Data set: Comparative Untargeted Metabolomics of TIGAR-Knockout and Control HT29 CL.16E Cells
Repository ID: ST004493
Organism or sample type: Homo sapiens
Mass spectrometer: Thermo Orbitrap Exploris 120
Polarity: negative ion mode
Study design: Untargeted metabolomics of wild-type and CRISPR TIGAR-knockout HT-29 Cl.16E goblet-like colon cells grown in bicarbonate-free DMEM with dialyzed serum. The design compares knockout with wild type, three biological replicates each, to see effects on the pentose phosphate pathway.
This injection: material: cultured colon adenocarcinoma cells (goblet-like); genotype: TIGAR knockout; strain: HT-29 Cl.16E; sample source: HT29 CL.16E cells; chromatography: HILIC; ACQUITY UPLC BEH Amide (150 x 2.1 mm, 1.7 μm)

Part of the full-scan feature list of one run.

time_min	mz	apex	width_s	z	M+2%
3.83	72.9931	1.9e6	6	-	-
3.83	504.0863	3.1e6	2	1	8
3.83	371.1042	6.7e5	4	-	-
3.84	165.0193	8.9e5	13	-	-
3.84	298.0700	8.3e5	3	-	-
3.84	133.0143	6.4e5	4	-	-
3.84	185.0568	2.0e6	2	1	-
3.84	142.0510	6.0e5	2	-	-
3.84	260.0163	5.2e5	4	-	-
3.85	194.9059	7.2e5	7	-	-
3.85	183.0663	6.3e5	2	-	-
3.86	240.0627	6.0e5	4	-	-
3.86	162.0561	2.4e6	5	-	-
3.86	239.9618	5.6e5	2	-	-
3.86	116.9286	7.7e5	13	-	-
3.87	171.0663	2.8e6	2	1	-
3.87	116.0353	8.3e5	3	-	-
3.87	242.0436	6.3e5	2	-	-
3.87	215.1038	5.8e5	5	-	-
3.87	218.1034	6.0e6	1	-	-
3.87	152.9959	6.4e5	2	-	-
3.88	153.0084	8.3e5	1	-	-
3.88	76.9700	5.9e6	2	-	-
3.89	540.0839	1.3e6	3	1	-
3.89	329.0063	1.0e6	4	-	-
3.89	258.5474	4.9e5	3	-	-
3.89	153.0085	1.1e6	2	-	-
3.89	80.9651	5.7e5	5	-	-
3.89	516.0863	5.1e5	2	-	-
3.89	193.9860	4.9e5	3	-	-
3.90	370.1615	5.8e5	2	-	-
3.90	119.0172	4.3e6	2	-	-
3.90	329.0927	5.9e5	3	-	-
3.91	259.0394	3.2e6	13	-	-
3.91	519.0861	2.9e6	3	1	10
3.91	135.9451	1.4e6	8	-	-
3.91	89.0244	4.0e6	3	-	-
3.91	187.0976	1.1e6	2	1	-
3.92	215.0674	2.8e6	2	-	-
3.92	185.0568	7.8e5	2	-	-
3.92	119.0171	4.5e6	1	-	-
3.92	112.9611	1.9e6	1	-	-
3.92	110.0248	9.3e5	10	-	-
3.92	243.0276	9.2e5	7	-	-
3.93	134.8947	2.4e6	2	-	-
3.93	88.0404	2.2e6	1	-	-
3.93	515.1023	1.4e6	4	1	-
3.93	152.9958	1.4e6	1	-	-
3.93	286.0503	1.3e6	1	-	-
3.93	305.0331	1.1e6	5	-	-
3.93	248.9733	1.1e6	16	-	-
3.93	288.0377	9.1e5	12	-	-
3.93	213.0172	8.6e5	8	-	-
3.93	92.9280	8.3e5	1	-	-
3.93	256.0398	6.3e5	5	-	-
3.93	233.0779	5.4e5	2	-	-
3.93	327.0270	1.2e6	8	-	-
3.94	158.0095	1.0e6	4	-	-
3.95	119.0170	5.7e6	5	-	-
3.95	181.0062	1.4e6	6	-	-
3.95	115.0037	5.1e5	5	-	-
3.95	84.0455	4.8e5	7	-	-
3.95	282.1095	4.9e5	4	-	-
3.96	306.0417	1.5e6	3	-	-
3.96	89.0244	2.9e6	3	1	-
3.97	128.0353	2.5e6	1	-	-
3.97	183.9675	1.7e6	21	-	-
3.97	218.1034	1.7e6	2	-	-
3.97	74.0247	7.7e5	6	-	-
3.97	245.0432	1.2e6	2	-	-
3.98	112.0517	1.3e6	4	-	-
3.99	162.9579	6.3e6	10	-	-
3.99	128.0353	2.4e6	6	-	-
3.99	164.9550	1.9e6	3	-	-
3.99	147.0451	1.8e6	1	1	-
3.99	228.0279	1.4e6	2	-	-
3.99	239.0594	1.4e6	2	-	-
3.99	345.0587	7.9e5	5	-	-
3.99	332.0921	5.2e5	3	-	-
3.99	80.9651	4.9e5	4	-	-
4.00	165.0750	1.2e6	2	-	-
4.00	507.0861	5.2e5	5	-	-
4.00	267.0736	9.8e5	3	1	-
4.00	201.0332	5.3e5	3	-	-
4.00	76.9700	6.2e6	1	-	-
4.00	218.1034	1.3e6	1	-	-
4.00	74.0247	5.7e5	7	-	-
4.00	155.0826	4.9e5	11	-	-
4.01	172.9579	7.2e5	7	-	-
4.01	230.0128	6.3e5	3	-	-
4.02	147.0452	2.2e6	6	-	-
4.02	292.0610	1.4e6	6	-	-
4.02	154.9474	9.2e5	12	-	-
4.02	256.1555	6.9e5	3	1	-
4.02	227.0674	6.1e6	7	1	-
4.03	262.0933	3.1e6	5	-	-
4.03	73.0295	5.0e5	2	-	-
4.03	521.1017	3.8e6	4	-	-
4.03	164.9550	2.1e6	5	-	-
4.03	149.0456	9.8e5	2	-	-
4.03	183.0775	9.7e5	8	-	-
4.03	260.0473	7.7e5	4	2	-
4.03	163.0248	5.9e5	2	-	-
4.04	309.0398	5.9e6	4	1	-
4.04	119.0170	5.2e6	2	-	-
4.04	211.0013	2.9e6	2	1	-
4.04	112.9611	2.1e6	2	-	-
4.04	325.0889	2.1e6	4	1	-
4.04	306.0432	1.2e6	6	-	-
4.04	112.0517	1.3e6	12	-	-
4.04	185.9645	7.7e5	111	-	-
4.05	417.0752	9.3e5	4	-	-
4.05	271.0041	5.7e6	6	-	-
4.05	244.0827	4.1e6	6	1	-
4.05	300.0670	3.2e6	1	1	-
4.05	307.0492	2.6e6	12	-	-
4.05	134.8947	2.3e6	1	-	-
4.05	218.1034	1.6e6	2	-	-
4.05	125.0067	1.4e6	1	-	-
4.05	299.0733	1.0e6	3	-	-
4.05	136.8917	8.6e5	1	-	-
4.05	160.0073	7.9e5	12	-	-
4.05	396.0182	7.1e5	5	-	-
4.05	98.0247	4.9e5	4	-	-
4.06	203.0866	9.2e5	9	-	-
4.06	72.0091	6.9e5	3	-	-
4.06	182.9589	4.8e5	13	-	-
4.06	79.9573	4.1e6	1	-	-
4.06	183.9675	1.7e6	3	-	-
4.06	286.9780	9.3e5	7	-	-
4.07	381.1080	3.2e6	2	1	5
4.07	771.0628	9.5e5	5	1	36
4.07	114.9582	7.5e5	28	-	-
4.07	272.9998	5.4e5	6	-	-
4.07	999.1095	2.8e6	4	1	-
4.07	241.0119	1.1e6	3	-	-
4.08	874.0952	5.2e6	4	1	34
4.08	306.0428	7.5e5	1	-	-
4.08	79.9573	4.8e6	3	-	-
4.08	521.0332	1.6e6	6	1	-
4.08	125.0068	1.6e6	4	-	-
4.08	154.0510	9.4e5	6	-	-
4.09	1001.1061	8.9e5	4	1	-
4.09	646.0481	7.9e5	5	-	-
4.09	376.0320	1.3e6	4	-	-
4.09	896.0773	7.3e5	5	-	-
4.09	434.0970	8.6e5	6	1	-
4.09	936.6021	5.6e5	3	-	-
4.10	112.9611	2.6e6	4	-	-
4.11	125.0108	4.6e6	2	-	-
4.11	119.9761	6.7e5	8	-	-
4.11	305.0567	6.1e5	7	-	-
4.11	305.0627	5.6e5	4	-	-
4.11	76.9700	6.0e6	2	-	-
4.11	290.0454	8.1e5	3	-	-
4.11	487.1421	5.3e5	8	-	-
4.12	125.0045	1.1e6	3	-	-
4.13	114.9582	6.9e5	12	-	-
4.13	291.0294	6.3e5	6	-	-
4.13	76.9700	6.1e6	1	-	-
4.14	494.1846	9.4e5	2	-	-
4.14	299.0733	5.6e5	2	-	-
4.14	515.6812	1.1e6	3	2	-
4.14	522.1053	9.9e5	4	1	-
4.14	101.0608	2.9e6	2	1	-
4.14	212.0677	1.4e6	3	-	-
4.14	163.0248	9.7e5	4	-	-
4.14	165.0193	8.7e5	14	-	-
4.15	112.9611	2.1e6	2	-	-
4.15	200.0302	1.8e6	1	-	-
4.15	154.9474	8.3e5	2	-	-
4.15	129.0194	5.8e5	4	-	-
4.15	85.0295	5.7e5	4	-	-
4.16	143.0462	2.0e6	1	-	-
4.16	95.9802	9.9e5	43	-	-
4.16	146.0459	8.0e5	2	-	-
4.16	213.0170	4.7e6	3	1	-
4.16	514.6729	2.1e6	4	2	-
4.16	183.9675	1.7e6	4	-	-
4.16	231.0275	1.4e6	4	-	-
4.16	316.0974	1.3e6	2	1	-
4.16	357.1086	4.8e5	4	-	-
4.17	1004.3374	8.6e5	3	1	19
4.17	380.1306	6.9e5	2	-	-
4.18	501.6651	2.8e6	4	2	-
4.18	296.0736	1.2e6	4	1	-
4.18	242.0783	6.8e5	2	-	-
4.18	447.1018	5.0e5	2	-	-
4.18	143.0462	6.1e6	3	-	-
4.18	240.0184	1.5e6	2	-	-
4.18	500.6571	1.0e6	3	2	-
4.18	273.0729	7.9e5	13	-	-
4.18	115.0513	5.4e5	3	-	-
4.19	252.0626	2.5e6	3	1	-
4.19	303.0294	1.8e6	6	-	-
4.19	125.0357	5.5e5	4	-	-
4.19	152.9958	5.4e5	3	-	-
4.19	321.0593	3.9e6	5	-	-
4.19	271.0041	3.1e6	4	1	12
4.19	302.0453	2.7e6	4	1	13
4.19	321.0399	2.2e6	5	1	-
4.19	479.1281	1.9e6	2	1	-
4.19	290.0454	1.6e6	2	1	-
4.19	270.0732	1.6e6	3	1	-
4.19	226.0834	1.5e6	3	1	-
4.20	286.0504	2.2e6	3	1	6
4.20	260.0711	9.8e5	3	-	-
4.20	360.0871	9.2e5	3	1	-
4.20	74.0247	6.8e5	3	-	-
4.20	324.0508	5.9e5	2	-	-
4.20	353.1461	1.1e6	13	1	-
4.20	392.0393	8.3e5	2	-	-
4.21	322.0600	5.5e5	4	-	-
4.21	521.0332	5.4e5	3	-	-
4.21	376.0815	2.1e6	4	1	-
4.21	322.0516	1.8e6	4	-	-
4.21	249.0221	9.9e5	3	-	-
4.21	499.0512	5.4e5	3	-	-
4.22	112.9611	2.2e6	5	-	-
4.22	487.6493	9.9e5	5	2	-
4.22	286.9780	5.7e5	4	-	-
4.23	80.9651	5.7e5	20	-	-
4.23	112.0517	1.3e6	2	-	-
4.23	241.0119	8.5e5	3	-	-
4.23	194.9969	8.2e5	2	-	-
4.23	164.9550	2.2e6	7	-	-
4.23	183.9675	1.8e6	27	-	-
4.23	265.0830	6.7e5	2	-	-
4.24	515.1024	7.3e5	3	-	-
4.24	313.0348	5.7e5	2	-	-
4.25	292.0109	7.1e5	2	-	-
4.25	332.9921	1.8e6	2	1	10
4.25	410.9689	6.6e5	2	-	-
4.25	166.9961	6.6e5	2	-	-
4.25	313.0178	4.8e5	2	-	-
4.26	408.1143	5.4e5	3	1	-
4.26	152.9863	5.3e5	2	-	-
4.26	71.0138	1.7e6	3	1	-
4.27	76.9700	6.2e6	4	-	-
4.27	124.0074	5.3e6	1	-	-
4.27	115.0037	9.9e5	2	-	-
4.27	175.0248	1.0e6	2	-	-
4.28	134.8947	7.4e5	1	-	-
4.28	298.0700	5.4e5	1	-	-
4.28	319.0242	4.8e5	9	-	-
4.29	165.0404	1.3e6	6	1	-
4.29	161.0455	4.1e6	2	1	-
4.29	200.1292	1.8e6	2	1	-
4.29	99.0451	7.4e5	2	-	-
4.30	103.0037	1.9e6	2	-	-
4.30	243.0623	8.2e5	3	-	-
4.31	426.0122	2.3e6	2	1	6
4.31	130.0873	1.2e6	1	-	-
4.31	134.8947	7.4e5	2	-	-
4.32	87.0451	7.8e5	2	-	-
4.32	332.9921	8.5e5	2	-	-
4.32	166.9962	5.7e5	2	-	-
4.32	286.0504	1.4e6	4	-	-
4.33	298.0700	1.7e6	1	1	-
4.33	218.1034	1.1e6	1	-	-
4.33	269.0547	8.0e5	2	-	-
4.33	233.0779	7.0e5	2	-	-
4.33	262.0932	5.4e5	2	-	-
4.33	74.0247	5.0e5	11	-	-
4.33	326.0430	5.8e5	3	1	-
4.34	76.9700	6.2e6	2	-	-
4.34	289.0678	2.2e6	7	-	-
4.34	164.9550	2.1e6	6	-	-
4.34	173.0026	1.2e6	1	-	-
4.35	193.0353	9.3e5	2	-	-
4.35	100.0040	5.6e5	7	-	-
4.35	173.9866	4.8e5	3	-	-
4.36	124.0074	3.6e6	3	-	-
4.36	290.0882	2.7e6	3	1	-
4.36	173.0026	2.5e6	2	1	4
4.36	112.9611	2.0e6	4	-	-
4.36	134.0472	9.7e5	16	-	-
4.36	324.0273	5.1e5	3	-	-
4.36	129.9969	4.8e5	3	-	-
4.37	258.0750	5.2e6	3	-	-
4.37	260.0720	1.8e6	3	1	-
4.37	293.0450	8.4e5	11	-	-
4.37	533.1129	7.9e5	2	1	-
4.37	313.1154	4.9e5	2	-	-
4.37	124.0074	6.0e6	1	-	-
4.37	134.8947	1.2e6	2	-	-
4.37	222.0983	4.4e6	3	1	-
4.37	324.0509	5.6e5	3	-	-
4.38	257.0434	2.0e6	3	1	-
4.38	256.0594	2.0e6	6	-	-
4.38	166.0179	1.5e6	1	-	-
4.38	221.0667	9.0e5	4	1	-
4.38	208.9346	5.2e5	6	-	-
4.39	112.9611	1.9e6	2	-	-
4.39	265.0831	6.2e5	2	-	-
4.39	277.0500	5.1e5	4	-	-
4.39	194.9059	2.3e6	7	-	-
4.39	116.9286	1.4e6	5	-	-
4.39	163.0248	1.2e6	6	1	62
4.40	193.0354	2.6e6	6	1	-
4.40	172.9579	1.5e6	9	-	-
4.40	72.9931	9.2e5	8	-	-
4.40	179.0561	1.6e6	1	-	-
4.41	124.0074	3.1e6	1	-	-
4.42	71.0138	4.1e6	1	-	-
4.43	200.1292	1.1e6	3	-	-
4.43	71.0138	5.1e6	2	1	-
4.43	124.0074	4.5e6	2	-	-
4.43	115.0037	4.0e6	2	1	-
4.43	89.0244	3.4e6	3	-	-
4.43	218.1034	2.5e6	1	-	-
4.43	164.9550	1.9e6	2	-	-
4.43	298.0700	1.6e6	1	-	-
4.43	258.0561	1.3e6	6	-	-
4.43	134.8947	1.3e6	2	-	-
4.43	398.1040	8.9e5	6	1	36
4.43	371.1042	7.3e5	6	-	-
4.43	300.0673	7.3e5	2	-	-
4.43	269.0546	6.8e5	1	-	-
4.43	262.0933	5.5e5	1	-	-
4.44	179.0561	5.2e6	3	1	2
4.44	336.0331	1.9e6	3	1	8
4.44	113.0244	1.1e6	6	-	-
4.44	243.0623	9.3e5	2	1	-
4.45	168.9812	2.4e6	1	1	-
4.45	367.1048	1.7e6	2	1	-
4.45	116.9286	1.2e6	3	-	-
4.45	218.0670	4.2e6	2	1	-
4.45	245.1143	8.1e5	2	-	-
4.46	101.0244	1.9e6	3	-	-
4.46	112.9611	1.9e6	4	-	-
4.47	87.0087	2.1e6	3	-	-
4.47	200.0564	8.1e5	2	-	-
4.48	124.0074	2.4e6	1	-	-
4.48	284.0347	1.2e6	3	1	-
4.48	324.0273	5.6e5	3	-	-
4.48	297.0400	5.1e5	2	-	-
4.49	280.5424	8.4e5	3	2	-
4.49	242.1034	7.3e5	38	-	-
4.50	112.9611	2.1e6	2	-	-
4.50	200.0564	1.8e6	2	1	-
4.50	89.0428	7.0e5	43	-	-
4.50	101.0244	1.4e6	2	-	-
4.50	515.1024	5.7e5	6	1	-
4.52	172.9579	2.0e6	4	-	-
4.52	197.0932	8.6e5	33	-	-
4.52	99.0088	6.8e5	5	-	-
4.53	73.0295	3.3e6	3	1	-
4.53	134.8947	1.1e6	2	-	-
4.54	358.0321	8.0e5	5	1	-
4.54	536.1126	5.6e5	6	1	-
4.54	161.0455	5.1e5	3	-	-
4.54	164.9550	2.2e6	6	-	-
4.54	87.0087	1.9e6	5	-	-
4.54	204.0513	1.1e6	2	-	-
4.54	222.0983	1.1e6	2	1	-
4.54	211.0014	9.4e5	22	-	-
4.54	232.9247	6.3e5	5	-	-
4.55	258.0752	6.4e5	2	-	-
4.55	371.1042	5.2e5	2	-	-
4.55	318.0403	1.5e6	9	-	-
4.55	318.0766	2.6e6	2	1	6
4.56	194.9059	2.2e6	3	-	-
4.56	116.9286	1.3e6	9	-	-
4.56	87.0200	1.2e6	9	-	-
4.56	231.0987	1.0e6	2	1	-
4.56	292.0610	9.4e5	4	1	-
4.56	518.1020	5.9e5	6	-	-
4.56	306.0401	5.1e5	4	-	-
4.57	128.0353	2.6e6	3	-	-
4.57	73.0295	2.3e6	1	-	-
4.57	112.9611	2.1e6	4	-	-
4.57	170.0459	1.7e6	3	-	-
4.57	278.0882	7.4e5	4	1	-
4.57	314.0649	7.3e5	3	-	-
4.57	275.0344	5.5e5	6	-	-
4.57	144.0666	5.3e5	3	-	-
4.58	378.1513	1.7e6	3	1	-
4.58	89.0244	1.3e6	4	-	-
4.58	73.0295	1.9e6	2	-	-
4.59	186.0408	5.3e5	2	-	-
4.59	116.0717	5.2e5	2	-	-
4.59	195.0510	5.4e6	9	-	-
4.59	165.0339	1.3e6	2	-	-
4.59	103.0037	1.2e6	4	-	-
4.59	563.0761	7.0e5	8	-	-
4.59	167.9972	1.2e6	4	-	-
4.59	533.1130	1.2e6	6	1	10
4.61	103.0037	1.7e6	2	-	-
4.61	87.0087	3.1e6	6	1	-
4.61	112.9611	2.1e6	5	-	-
4.61	433.1937	5.1e5	3	1	-
4.62	112.0517	1.4e6	32	-	-
4.62	462.0921	8.6e5	3	-	-
4.62	551.0759	6.2e5	6	-	-
4.62	384.1520	1.5e6	2	1	-
4.62	290.0882	5.2e5	4	-	-
4.62	259.0394	5.0e5	5	-	-
4.63	74.0247	1.1e6	2	-	-
4.63	138.9707	2.2e6	2	-	-
